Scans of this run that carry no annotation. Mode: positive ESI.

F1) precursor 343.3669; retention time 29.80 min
s, >50%	311.235
m, 15-50%	269.235; 283.282; 287.258; 293.245; 312.381
w, <15%	95.088; 109.137; 161.152; 187.168; 201.248; 211.129; 221.206; 227.203; 261.216; 267.284; 301.164; 325.298

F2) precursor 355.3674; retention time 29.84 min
s, >50%	310.372
m, 15-50%	267.006; 337.152; 355.366
w, <15%	268.012; 283.299; 299.187; 338.141

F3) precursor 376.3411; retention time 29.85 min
s, >50%	358.255
m, 15-50%	95.108; 134.926; 152.171; 180.112; 192.102; 209.006; 231.074; 288.099; 291.108; 292.096; 295.176; 301.242; 316.271; 331.276; 331.947; 349.106; 359.170

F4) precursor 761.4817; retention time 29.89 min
s, >50%	184.073
m, 15-50%	219.174
w, <15%	185.077

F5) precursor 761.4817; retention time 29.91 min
s, >50%	219.109
m, 15-50%	744.395
w, <15%	183.983; 203.084; 576.421; 632.283; 687.643; 688.423

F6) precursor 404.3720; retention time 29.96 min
s, >50%	330.246
m, 15-50%	137.018; 321.217; 329.242; 387.264
w, <15%	128.953; 138.022; 206.072; 207.076; 388.257

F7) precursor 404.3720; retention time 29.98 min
s, >50%	330.224; 387.269
m, 15-50%	137.041
w, <15%	137.971; 321.262; 386.335

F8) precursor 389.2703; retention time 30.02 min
s, >50%	372.234
m, 15-50%	206.015; 306.197
w, <15%	170.076

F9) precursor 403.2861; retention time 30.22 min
s, >50%	320.204; 386.289
m, 15-50%	206.024
w, <15%	170.058

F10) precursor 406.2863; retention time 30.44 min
s, >50%	388.230; 389.257
m, 15-50%	208.026; 322.169; 323.179
w, <15%	170.037; 171.137; 200.193; 209.000; 264.289

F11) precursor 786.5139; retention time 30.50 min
s, >50%	183.995; 645.365; 727.658; 743.512; 768.419
m, 15-50%	370.192; 500.108; 503.376; 534.110; 567.539; 601.527; 666.404; 699.515; 701.161; 712.871; 741.620; 756.749; 770.415

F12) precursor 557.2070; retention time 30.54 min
s, >50%	540.117
w, <15%	183.078; 339.989

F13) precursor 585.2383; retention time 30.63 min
s, >50%	502.344; 568.389
m, 15-50%	128.953; 206.072; 446.402; 567.408
w, <15%	110.863; 115.076; 117.091; 131.096; 153.977; 223.208; 267.293; 275.008; 317.180; 331.384; 337.704; 488.844

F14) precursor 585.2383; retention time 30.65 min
s, >50%	567.426; 568.476; 576.714
m, 15-50%	502.299; 521.448; 522.552; 539.610; 540.466
w, <15%	427.261; 446.467; 453.556; 499.654; 525.480; 527.279; 542.008; 549.553; 566.518; 572.787

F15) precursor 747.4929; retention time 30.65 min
s, >50%	184.073; 219.174; 220.177; 747.488
m, 15-50%	221.180; 649.515
w, <15%	163.111; 164.114; 463.219; 465.236; 627.529

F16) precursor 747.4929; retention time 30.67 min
s, >50%	649.554
w, <15%	219.221; 220.236; 463.327; 464.338; 465.240; 606.630; 627.604; 650.281; 651.176; 661.976; 691.408; 702.186; 729.822; 730.679; 738.341

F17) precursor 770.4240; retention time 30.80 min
s, >50%	727.353
m, 15-50%	548.337; 629.435
w, <15%	222.995; 647.411; 753.466

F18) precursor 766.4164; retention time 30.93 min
s, >50%	625.475; 748.475
m, 15-50%	184.028; 496.307; 548.278; 624.489; 651.645; 668.478; 749.464
w, <15%	341.245; 375.211; 392.367; 402.277; 482.203; 607.578; 629.546; 707.561; 747.435

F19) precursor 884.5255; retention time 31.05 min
s, >50%	797.575; 866.556
m, 15-50%	699.554; 796.489; 825.505
w, <15%	341.316; 600.359; 681.662; 717.430; 751.553; 756.617; 824.406; 841.553; 848.567; 867.552

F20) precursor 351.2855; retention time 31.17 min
s, >50%	333.092; 334.347
m, 15-50%	154.168; 190.183; 193.053; 219.110; 251.243; 293.207
w, <15%	88.103; 129.003; 147.107; 189.098; 203.219; 240.194; 247.018; 257.048; 278.884; 282.116

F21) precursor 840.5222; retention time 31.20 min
s, >50%	184.073; 207.997
m, 15-50%	341.304
w, <15%	91.054; 95.085; 117.069; 119.085; 120.966; 294.315; 310.310; 557.418; 633.577; 655.564; 657.509; 681.506; 699.514

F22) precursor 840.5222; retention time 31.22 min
s, >50%	822.546
m, 15-50%	655.529; 699.515; 804.564
w, <15%	207.951; 341.266; 621.322; 622.380; 633.709; 663.647; 681.501; 740.582; 742.590; 753.540; 779.498; 781.503; 797.589

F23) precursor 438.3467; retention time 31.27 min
s, >50%	438.343
m, 15-50%	266.284
w, <15%	91.874; 98.984; 109.101; 110.039; 155.897; 157.896; 184.073; 265.160; 284.293; 293.133; 380.752; 405.479

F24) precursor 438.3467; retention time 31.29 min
s, >50%	393.284
m, 15-50%	392.348
w, <15%	403.460; 420.414; 421.340

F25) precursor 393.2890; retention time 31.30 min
s, >50%	375.377
m, 15-50%	148.893; 149.994; 150.968; 154.949; 280.148; 281.234; 295.254; 337.017; 351.399
w, <15%	165.094; 225.138; 239.141; 278.198; 291.250; 297.292; 330.393; 376.285

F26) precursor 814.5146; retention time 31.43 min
s, >50%	673.607; 727.476; 796.611
m, 15-50%	716.728; 755.433; 771.462; 778.512
w, <15%	207.879; 341.314; 629.561; 631.518; 647.552; 655.616; 674.639; 714.532; 726.647; 753.850

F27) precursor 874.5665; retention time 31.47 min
s, >50%	689.491; 787.459; 856.446
m, 15-50%	815.566
w, <15%	568.230; 583.291; 608.598; 769.419; 789.686; 811.567; 814.519; 816.325; 817.216; 824.694; 829.923; 831.358; 852.647; 861.724

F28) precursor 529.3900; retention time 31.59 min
s, >50%	512.370
m, 15-50%	446.346
w, <15%	324.300; 390.379; 511.352; 513.369

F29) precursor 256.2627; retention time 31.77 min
s, >50%	196.198; 200.148; 238.178; 239.160
m, 15-50%	128.051; 143.119; 144.903; 158.123; 181.063; 181.951; 186.129; 210.222; 212.222; 214.152; 219.113; 220.259
w, <15%	85.112; 185.178

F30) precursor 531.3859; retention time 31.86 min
s, >50%	514.386
m, 15-50%	448.309; 513.402
w, <15%	324.377; 515.434

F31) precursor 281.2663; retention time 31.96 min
s, >50%	265.236
m, 15-50%	263.199
w, <15%	111.136; 121.002; 125.051; 169.061; 181.077; 212.241; 253.844

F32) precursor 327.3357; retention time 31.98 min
s, >50%	250.925
m, 15-50%	281.232; 309.229
w, <15%	174.934; 196.998; 239.204; 253.296; 267.124; 268.278; 285.145; 291.113

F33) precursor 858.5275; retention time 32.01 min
s, >50%	673.550; 771.491
m, 15-50%	651.533; 840.579
w, <15%	184.038; 207.945; 702.538; 718.491; 760.606; 772.146; 822.678

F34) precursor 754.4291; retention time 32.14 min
s, >50%	631.468; 711.423
m, 15-50%	223.026; 532.387
w, <15%	206.078; 264.079; 363.081; 443.201; 448.424; 461.067; 466.401; 473.435; 613.553; 655.651; 656.664; 736.556; 737.506

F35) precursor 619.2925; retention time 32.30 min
s, >50%	563.200; 589.270
w, <15%	361.181; 417.245; 507.129; 533.275

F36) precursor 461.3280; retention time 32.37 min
s, >50%	443.314; 444.275
m, 15-50%	322.247; 378.205
w, <15%	205.983; 208.010; 360.229

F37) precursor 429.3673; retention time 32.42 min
s, >50%	98.984
m, 15-50%	208.952; 412.275
w, <15%	206.072; 318.921; 341.017; 346.229; 359.028; 429.372

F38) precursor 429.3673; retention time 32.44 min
s, >50%	318.904
m, 15-50%	412.317
w, <15%	206.057; 208.904; 297.260; 340.999; 346.169; 411.312

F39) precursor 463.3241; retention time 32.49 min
s, >50%	445.322; 446.283
m, 15-50%	322.297; 380.245; 444.345
w, <15%	208.033; 210.035; 323.294; 362.211; 379.262

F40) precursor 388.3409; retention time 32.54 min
s, >50%	220.088
m, 15-50%	236.236
w, <15%	128.953; 154.041; 170.189; 184.112; 221.109; 358.229

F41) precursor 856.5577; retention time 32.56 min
s, >50%	184.073; 769.472
w, <15%	207.998; 278.149; 341.309; 463.222; 465.233; 485.197

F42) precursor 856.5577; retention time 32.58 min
s, >50%	769.449
m, 15-50%	838.564
w, <15%	184.004; 572.259; 574.328; 671.545; 758.583; 770.464; 771.312; 797.532; 813.329; 820.844; 832.657; 839.679

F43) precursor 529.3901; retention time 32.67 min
s, >50%	512.376
m, 15-50%	446.304; 511.449; 513.365
w, <15%	324.332

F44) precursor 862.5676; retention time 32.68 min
s, >50%	207.997; 219.174; 775.521
m, 15-50%	107.049; 120.965; 163.111; 184.073; 220.177; 721.500; 819.471
w, <15%	164.114; 463.220; 498.216; 593.273; 655.561; 677.547; 703.493; 739.520

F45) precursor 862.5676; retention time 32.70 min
s, >50%	593.217; 775.571; 819.541
m, 15-50%	592.317; 649.378; 677.530; 721.501; 844.548
w, <15%	219.024; 498.152; 591.680; 640.378; 648.320; 655.619; 739.528; 764.754; 777.018; 826.604

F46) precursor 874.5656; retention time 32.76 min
s, >50%	689.679; 787.536; 856.562
m, 15-50%	678.352; 774.031; 788.792
w, <15%	524.691; 662.267; 733.724; 746.560; 754.819; 789.603; 802.375; 812.490; 815.463; 831.664; 843.912; 857.694

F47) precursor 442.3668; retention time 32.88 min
s, >50%	128.953; 331.310
m, 15-50%	174.149; 184.931; 186.225; 205.887; 206.075; 305.866; 360.243; 416.303; 426.295

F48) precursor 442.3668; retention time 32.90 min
s, >50%	356.959; 397.291; 425.282
m, 15-50%	313.172; 367.012; 368.950; 379.461; 382.278; 386.338; 426.333
w, <15%	224.089; 233.061; 269.124; 270.214; 309.356; 396.098; 398.258; 434.682

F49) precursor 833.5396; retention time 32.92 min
s, >50%	107.049; 163.111; 219.174
m, 15-50%	184.073; 486.221; 498.226; 746.480
w, <15%	181.065; 213.091; 331.989; 349.714; 380.180; 451.450; 472.041; 592.264; 679.365; 707.729; 750.990

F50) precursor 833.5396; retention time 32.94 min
s, >50%	592.258; 648.127
m, 15-50%	704.485; 746.668; 815.548
w, <15%	354.999; 549.480; 648.928; 703.879; 710.536; 735.498; 747.780; 770.646; 772.405; 773.508; 774.650; 790.477; 791.625

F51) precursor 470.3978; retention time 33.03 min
s, >50%	452.312; 453.208
m, 15-50%	233.044; 251.140; 252.093; 362.756; 385.119; 407.340; 412.149; 414.265; 424.301; 425.315; 443.017
w, <15%	254.058; 369.441; 410.419; 435.752; 454.272

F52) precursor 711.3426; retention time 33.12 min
s, >50%	612.511; 613.614; 666.368; 693.514
m, 15-50%	454.375; 494.304; 529.323; 579.355; 591.543; 623.361; 625.617; 635.585; 651.142; 652.566; 653.245; 666.977; 675.277; 694.504

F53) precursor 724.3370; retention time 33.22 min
s, >50%	625.632
m, 15-50%	626.520; 639.104; 706.532
w, <15%	360.256; 361.217; 364.209; 367.417; 490.575; 582.299; 583.388; 603.660; 661.622; 666.554; 679.575; 692.934; 705.516; 707.480

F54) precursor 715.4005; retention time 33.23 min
s, >50%	547.215; 603.277; 715.402
m, 15-50%	659.340
w, <15%	491.153; 660.344

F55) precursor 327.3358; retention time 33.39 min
s, >50%	250.977
m, 15-50%	281.166; 309.244
w, <15%	174.967; 239.249; 267.124; 310.240

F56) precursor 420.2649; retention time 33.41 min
s, >50%	221.988; 402.268; 403.301
m, 15-50%	276.166
w, <15%	127.127; 128.079; 169.875; 207.850; 275.119; 294.147; 334.846; 335.945; 347.320; 357.231; 360.107; 362.327; 364.337; 375.317

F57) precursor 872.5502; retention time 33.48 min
s, >50%	687.494
m, 15-50%	184.073; 207.997
w, <15%	104.907; 154.144; 191.860; 218.933; 248.945; 259.283; 280.716; 328.867; 405.750; 477.908; 571.586; 635.837; 705.506; 778.460; 785.450

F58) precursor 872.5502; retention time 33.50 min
s, >50%	687.499
m, 15-50%	785.463; 854.545
w, <15%	425.290; 482.399; 688.417; 786.987; 810.552; 813.725

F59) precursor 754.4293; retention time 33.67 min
s, >50%	631.459; 711.432
m, 15-50%	223.018; 532.322
w, <15%	206.061; 264.021; 363.079; 443.096; 448.301; 461.122; 466.389; 613.300; 655.700; 656.673; 736.538; 737.525

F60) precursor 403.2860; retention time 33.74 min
s, >50%	320.181; 386.266
m, 15-50%	206.024
w, <15%	170.051; 403.281

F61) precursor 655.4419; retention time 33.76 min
s, >50%	599.457; 637.531; 638.415
m, 15-50%	371.377; 399.397; 483.214; 543.284; 556.507; 570.253; 595.395; 597.454; 624.931; 647.344
w, <15%	255.183; 467.345; 554.464; 574.527; 628.176

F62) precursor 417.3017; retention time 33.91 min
s, >50%	334.228; 400.281
m, 15-50%	206.042; 417.307
w, <15%	170.043

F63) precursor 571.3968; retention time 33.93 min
s, >50%	554.387
m, 15-50%	488.381; 555.522
w, <15%	366.384; 432.475; 513.281; 553.465

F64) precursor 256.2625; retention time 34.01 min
s, >50%	88.087; 238.203
m, 15-50%	135.137; 144.091; 178.976; 210.071; 228.266; 239.194
w, <15%	87.085; 116.109; 130.174; 137.014; 157.146; 162.122; 183.130; 198.159; 226.244; 237.142

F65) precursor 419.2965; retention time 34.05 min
s, >50%	402.269
m, 15-50%	207.998; 336.201; 401.304
w, <15%	170.023; 275.060; 335.213

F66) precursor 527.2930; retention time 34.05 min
s, >50%	161.062; 289.101; 395.215
m, 15-50%	105.036; 123.047; 143.052; 145.068; 175.078; 175.114; 259.091; 321.127; 339.152; 527.289
w, <15%	109.031; 131.052; 207.023; 353.133; 495.267

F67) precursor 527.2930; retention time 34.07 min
s, >50%	289.024; 321.065
m, 15-50%	395.136; 413.189; 495.189; 509.342
w, <15%	143.013; 259.005; 357.118; 439.215; 469.200; 482.294; 510.388

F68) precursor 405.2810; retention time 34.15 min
s, >50%	322.165; 388.235
m, 15-50%	207.983; 321.184; 387.224
w, <15%	169.988; 205.978; 206.974; 320.144

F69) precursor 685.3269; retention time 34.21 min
s, >50%	429.191; 430.082
m, 15-50%	667.566; 668.301
w, <15%	222.124; 341.032; 342.009; 355.141; 356.074; 430.704; 587.379; 622.486; 641.692

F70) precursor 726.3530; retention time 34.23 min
s, >50%	627.545; 628.577
m, 15-50%	708.536; 709.584
w, <15%	605.510; 606.623; 641.430; 653.556; 667.485; 707.733

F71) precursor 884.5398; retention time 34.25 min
s, >50%	797.505
m, 15-50%	184.073
w, <15%	167.980; 180.005; 261.982; 282.238; 341.176; 421.196; 465.236; 492.827; 513.240; 529.034; 600.221; 643.508; 795.466; 863.390

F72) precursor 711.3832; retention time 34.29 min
s, >50%	653.429; 666.475; 693.704
m, 15-50%	543.797; 591.736; 612.676; 613.664; 626.177; 651.345; 664.486; 665.732; 692.605
w, <15%	309.223; 531.529; 567.228; 616.298; 674.313; 689.755

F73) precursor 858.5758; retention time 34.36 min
s, >50%	673.502; 840.521
m, 15-50%	651.551; 771.435
w, <15%	183.929; 207.933; 524.385; 662.514; 760.595; 822.707; 841.431

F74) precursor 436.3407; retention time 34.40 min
s, >50%	98.984
m, 15-50%	149.023
w, <15%	97.065; 128.953; 154.121; 171.150; 210.949; 212.947; 222.233; 244.731; 341.964; 436.344

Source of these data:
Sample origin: Mus musculus
MS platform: LTQ Orbitrap Velos
Preparation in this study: MPLEx chloroform/methanol extraction of homogenized cortex, lipid phase analysed by reversed-phase LC-MS/MS (C18 HSS T3 150 mm column), positive mode, LTQ Orbitrap Velos.
Study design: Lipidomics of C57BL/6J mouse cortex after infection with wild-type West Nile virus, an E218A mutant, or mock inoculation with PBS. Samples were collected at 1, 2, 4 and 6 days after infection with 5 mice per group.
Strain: C57BL/6J
Time: 4 days
Material: brain cortex
Treatment: wild-type West Nile virus
Method: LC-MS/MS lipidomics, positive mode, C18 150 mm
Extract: MPLEx chloroform/methanol, lipid phase
Data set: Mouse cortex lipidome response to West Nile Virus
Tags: omics, lipidomics, WNV
